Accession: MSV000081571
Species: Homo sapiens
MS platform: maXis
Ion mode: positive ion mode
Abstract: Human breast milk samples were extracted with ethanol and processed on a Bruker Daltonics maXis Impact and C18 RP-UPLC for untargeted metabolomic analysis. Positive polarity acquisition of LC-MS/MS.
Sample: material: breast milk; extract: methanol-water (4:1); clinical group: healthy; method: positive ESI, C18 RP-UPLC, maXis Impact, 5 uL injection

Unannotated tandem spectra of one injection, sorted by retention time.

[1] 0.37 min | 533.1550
(91.0379,4)
(152.0221,3)
(161.0309,3)
(182.0323,16)
(191.0396,35)
(200.0440,15)
(242.0547,4)
(261.0283,6)
(263.0599,25)
(272.0656,46)
(273.0677,4)
(279.0377,13)
(281.0701,25)
(321.0497,15)
(323.0748,3)
(332.0848,5)
(344.0847,12)
(353.0921,41)
(354.0905,5)
(362.0959,100)
(363.0991,7)
(381.0732,5)

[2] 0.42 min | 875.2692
(353.0928,5)
(362.0966,100)
(363.0991,11)
(364.0921,3)
(533.1552,13)
(533.6566,5)

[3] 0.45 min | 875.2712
(353.0894,5)
(362.0965,100)
(363.0990,6)
(533.1544,11)
(533.6579,6)
(534.1594,3)

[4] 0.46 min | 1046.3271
(163.0599,7)
(325.1138,7)
(326.1175,3)
(343.1236,3)
(362.0964,100)
(363.0993,12)
(364.0856,2)
(365.1049,21)
(533.1552,44)
(533.6559,19)
(534.1518,7)

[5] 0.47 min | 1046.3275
(163.0601,4)
(325.1136,8)
(343.1229,7)
(362.0970,100)
(363.1008,10)
(364.0915,2)
(365.1046,19)
(533.1540,42)
(533.6572,14)
(534.1590,5)
(534.6624,2)

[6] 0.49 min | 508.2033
(120.0805,100)
(121.0842,6)
(131.0473,5)
(149.0589,4)
(163.0603,5)
(166.0858,61)
(167.0884,9)
(365.1059,11)

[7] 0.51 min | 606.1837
(191.0383,8)
(192.0614,4)
(200.0421,7)
(242.0542,6)
(255.0712,4)
(261.0278,7)
(263.0603,9)
(264.0685,11)
(272.0634,18)
(273.0729,7)
(281.0715,11)
(302.0773,6)
(321.0438,8)
(344.0845,8)
(345.0887,9)
(353.0885,18)
(362.0965,100)
(363.0983,8)
(365.1037,6)
(381.0710,5)
(435.1258,35)
(436.1235,5)

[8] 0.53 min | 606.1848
(118.0890,9)
(138.0557,11)
(182.0281,18)
(191.0394,9)
(200.0438,10)
(263.0671,11)
(264.0679,11)
(272.0640,62)
(273.0680,11)
(279.0357,9)
(281.0686,14)
(344.0851,17)
(345.1001,14)
(353.0909,42)
(354.0868,10)
(362.0953,100)
(363.1000,12)
(365.1057,16)
(381.0713,11)
(426.1121,19)
(435.1259,55)
(436.1286,14)

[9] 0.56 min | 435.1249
(131.0184,16)
(142.9960,14)
(152.0228,10)
(161.0273,22)
(167.0285,12)
(170.9969,11)
(176.0306,9)
(177.0081,17)
(182.0348,72)
(191.0379,100)
(191.0798,9)
(200.0445,30)
(234.0511,9)
(237.0246,11)
(261.0272,52)
(263.0592,30)
(272.0683,11)
(279.0377,51)
(281.0771,13)
(321.0469,17)
(362.0979,14)
(363.0565,13)

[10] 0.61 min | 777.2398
(204.0886,4)
(235.0029,4)
(261.0385,6)
(264.0708,8)
(272.0633,17)
(277.0009,8)
(281.0696,10)
(295.0095,6)
(337.0192,12)
(353.0911,7)
(354.0989,5)
(362.0974,44)
(363.0896,4)
(365.1022,5)
(379.0264,7)
(381.0677,4)
(397.0472,13)
(433.0183,22)
(435.0164,25)
(435.1234,100)
(436.0285,6)
(436.1306,12)

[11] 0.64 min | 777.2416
(104.1108,5)
(272.0616,8)
(277.0038,11)
(278.0052,5)
(279.0380,5)
(281.0717,7)
(284.0686,5)
(289.0039,6)
(295.0117,12)
(321.0445,8)
(345.0887,5)
(349.0269,7)
(353.0901,21)
(354.0942,10)
(362.0947,45)
(365.1049,8)
(397.0373,20)
(415.0431,7)
(433.0220,29)
(435.1271,100)
(436.1335,7)
(438.0223,5)

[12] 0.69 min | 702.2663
(85.0285,3)
(145.0498,22)
(163.0597,33)
(191.0368,3)
(240.1343,3)
(247.0450,3)
(263.0556,5)
(272.0625,8)
(279.0404,3)
(281.0680,8)
(321.0531,7)
(325.1122,16)
(343.1254,4)
(344.0947,5)
(353.0944,20)
(354.1053,3)
(357.2144,7)
(362.0963,100)
(363.0952,5)
(365.1041,20)
(366.1377,3)
(435.1175,3)

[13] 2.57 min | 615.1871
(146.0636,2)
(279.0899,3)
(301.0727,19)
(302.0765,3)
(323.0542,4)
(337.1035,100)
(337.1501,3)
(338.1050,17)
(339.1130,5)
(410.0139,2)
(417.5133,2)

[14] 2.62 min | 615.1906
(156.0104,2)
(187.8402,3)
(279.0870,3)
(301.0774,21)
(302.0403,2)
(308.0995,2)
(327.0475,2)
(337.1044,100)
(337.1534,2)
(338.1093,12)
(339.0183,2)
(339.1088,5)
(362.9935,3)
(386.0386,3)
(405.0713,2)
(418.0262,3)
(420.9823,2)
(440.0217,2)
(447.4486,2)
(497.0371,3)
(516.9255,4)
(520.6136,3)

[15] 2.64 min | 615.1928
(197.0618,3)
(219.0400,4)
(252.9702,4)
(257.9030,3)
(301.0727,19)
(302.0718,3)
(323.0594,5)
(333.9537,4)
(337.1046,100)
(338.1100,19)
(339.1093,3)
(392.1381,4)
(426.8713,3)
(436.8284,5)
(437.9776,3)
(463.1963,3)
(474.9413,4)
(488.1267,4)
(500.9485,4)
(523.9711,4)
(546.8480,3)

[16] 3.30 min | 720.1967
(104.0520,24)
(136.0741,34)
(157.1065,22)
(175.1185,27)
(183.1488,100)
(211.1420,20)
(217.0815,22)
(254.1632,27)
(382.2544,35)
(431.2917,26)
(467.3448,24)
(495.3444,19)
(575.9221,70)
(576.2557,49)
(576.5846,23)
(588.0122,33)
(591.2663,26)
(649.7182,25)
(683.3932,23)
(692.7225,51)
(712.3909,26)
(715.7238,25)

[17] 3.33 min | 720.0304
(129.1013,25)
(157.1083,40)
(183.1490,100)
(189.0844,18)
(211.1470,41)
(212.1451,18)
(227.1089,21)
(254.1598,18)
(255.1081,18)
(289.1666,18)
(340.1818,25)
(382.2532,27)
(421.2011,16)
(495.3386,17)
(575.9288,31)
(576.2601,36)
(576.5848,21)
(588.0111,27)
(588.3437,19)
(588.6862,19)
(692.3812,17)
(692.7308,21)

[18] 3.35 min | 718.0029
(112.0859,31)
(115.0885,39)
(183.1483,100)
(199.0710,52)
(211.1493,62)
(212.1381,31)
(215.1370,40)
(217.0859,32)
(237.1383,40)
(272.1361,55)
(339.2484,37)
(371.2328,41)
(575.9227,51)
(576.2604,29)
(582.3613,34)
(588.0195,30)
(588.3506,37)
(591.2808,31)
(649.7145,30)
(650.3820,47)
(668.4070,39)
(715.3906,34)

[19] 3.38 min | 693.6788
(102.0556,48)
(104.0524,28)
(129.1033,35)
(133.0639,53)
(136.0753,51)
(157.1044,29)
(183.1501,100)
(199.0686,29)
(227.1068,26)
(241.1334,36)
(264.0983,34)
(340.1877,31)
(407.2102,30)
(421.2071,39)
(495.3429,26)
(579.0176,42)
(588.0054,42)
(588.3481,72)
(625.2797,45)
(649.7112,28)
(653.7922,30)
(683.0513,26)

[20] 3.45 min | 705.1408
(157.0984,11)
(178.0524,9)
(183.1511,27)
(211.1498,9)
(227.1033,11)
(229.1539,100)
(230.1523,13)
(248.1729,10)
(297.1115,9)
(365.1074,31)
(461.1151,9)
(479.0378,9)
(491.3396,9)
(557.5054,9)
(588.6788,14)
(620.3685,9)
(674.4009,10)
(683.3891,10)
(692.3901,9)
(692.7363,10)
(693.0548,16)
(702.4348,8)

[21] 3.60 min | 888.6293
(120.0781,15)
(129.1005,19)
(183.1466,50)
(189.1214,16)
(191.1167,25)
(201.0855,12)
(211.1432,24)
(226.1183,8)
(286.1757,100)
(287.1790,13)
(348.1552,8)
(365.1094,8)
(451.9203,8)
(622.8884,8)
(639.9853,9)
(736.4589,7)
(749.2011,8)
(775.0342,9)
(808.5609,9)
(824.3832,8)
(827.3517,7)
(855.3996,7)

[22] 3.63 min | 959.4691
(86.0960,2)
(143.1165,3)
(183.1496,32)
(189.1238,4)
(211.1451,28)
(212.1446,7)
(252.1361,2)
(286.1767,100)
(287.1783,16)
(365.1101,2)
(385.2448,7)
(516.2758,3)
(596.3098,2)
(763.3464,2)
(787.6077,4)
(788.1124,2)
(788.6148,2)
(826.3773,2)
(830.3743,2)
(858.3936,4)
(858.8923,3)
(887.9244,3)

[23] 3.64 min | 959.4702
(183.1490,20)
(184.1475,3)
(185.1624,2)
(189.1251,6)
(211.1444,30)
(212.1491,2)
(217.0922,3)
(286.1764,100)
(287.1791,16)
(385.2432,4)
(728.4214,2)
(830.6381,2)
(858.3907,5)
(858.8975,4)
(912.1832,3)

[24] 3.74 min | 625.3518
(171.1496,3)
(199.1431,2)
(331.9544,4)
(393.9688,3)
(413.9780,3)
(415.9694,2)
(455.9878,3)
(457.9909,3)
(475.9933,4)
(477.9848,4)
(478.9961,2)
(540.0001,14)
(541.0128,5)
(558.0178,7)
(622.0292,100)
(623.0294,33)

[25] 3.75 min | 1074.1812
(183.1490,13)
(189.1240,6)
(211.1472,21)
(244.0987,8)
(286.1755,100)
(287.1832,15)
(288.1870,6)
(302.1728,6)
(303.2288,5)
(365.1081,12)
(385.2404,5)
(401.2339,5)
(607.9446,5)
(774.6611,6)
(792.3170,5)
(884.2237,5)
(903.0921,6)
(934.4208,5)
(940.1307,7)
(979.4732,6)
(980.1122,5)
(1071.0907,5)

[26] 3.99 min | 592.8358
(120.0811,18)
(147.1113,27)
(169.1321,20)
(185.0942,32)
(197.1023,49)
(198.1241,46)
(199.1099,22)
(216.1352,19)
(217.1320,22)
(226.1191,100)
(244.1642,65)
(245.1277,20)
(268.1300,30)
(286.1393,18)
(296.1703,35)
(311.2151,22)
(339.2048,35)
(341.1468,29)
(444.2422,38)
(484.7822,20)
(488.2109,21)
(582.3541,37)

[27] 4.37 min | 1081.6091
(169.1342,44)
(197.1276,45)
(211.1432,26)
(252.1095,25)
(280.1678,63)
(297.1908,26)
(298.1729,33)
(408.2291,34)
(425.7485,100)
(426.2439,84)
(448.2289,33)
(455.2722,33)
(482.2842,52)
(482.7888,40)
(539.3342,26)
(572.3299,66)
(729.4113,41)
(784.9522,27)
(862.4923,60)
(863.4734,40)
(894.0483,25)
(918.8580,26)

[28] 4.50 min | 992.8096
(136.0756,41)
(169.1330,75)
(183.1495,69)
(197.1285,68)
(205.1190,69)
(280.1652,100)
(282.1803,54)
(298.1773,75)
(325.1881,60)
(396.2258,64)
(426.2336,75)
(448.2297,71)
(509.3104,44)
(572.3318,56)
(572.8290,47)
(603.3483,50)
(615.3593,47)
(659.8912,42)
(721.4595,51)
(729.4089,52)
(862.4822,67)
(933.5127,53)

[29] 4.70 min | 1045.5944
(169.0964,18)
(169.1307,18)
(183.1478,32)
(211.1454,29)
(226.1176,100)
(227.1190,18)
(233.1287,18)
(240.1682,17)
(268.1656,45)
(323.1707,20)
(340.1683,30)
(354.1771,30)
(367.2330,28)
(410.2425,31)
(425.2469,20)
(480.3172,24)
(566.3336,21)
(584.3135,17)
(770.4224,19)
(776.4658,29)
(889.5475,19)
(890.5556,21)

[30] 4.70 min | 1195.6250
(183.1498,53)
(198.1208,30)
(211.1442,49)
(217.1334,32)
(226.1179,100)
(233.1285,37)
(268.1657,61)
(318.1444,38)
(340.1645,50)
(367.2343,59)
(410.2450,77)
(437.2192,33)
(453.2498,47)
(473.2406,62)
(566.3278,39)
(578.3088,30)
(683.3784,31)
(1127.1926,33)
(1127.5305,31)
(1135.6101,73)
(1136.1021,76)
(1136.6167,49)
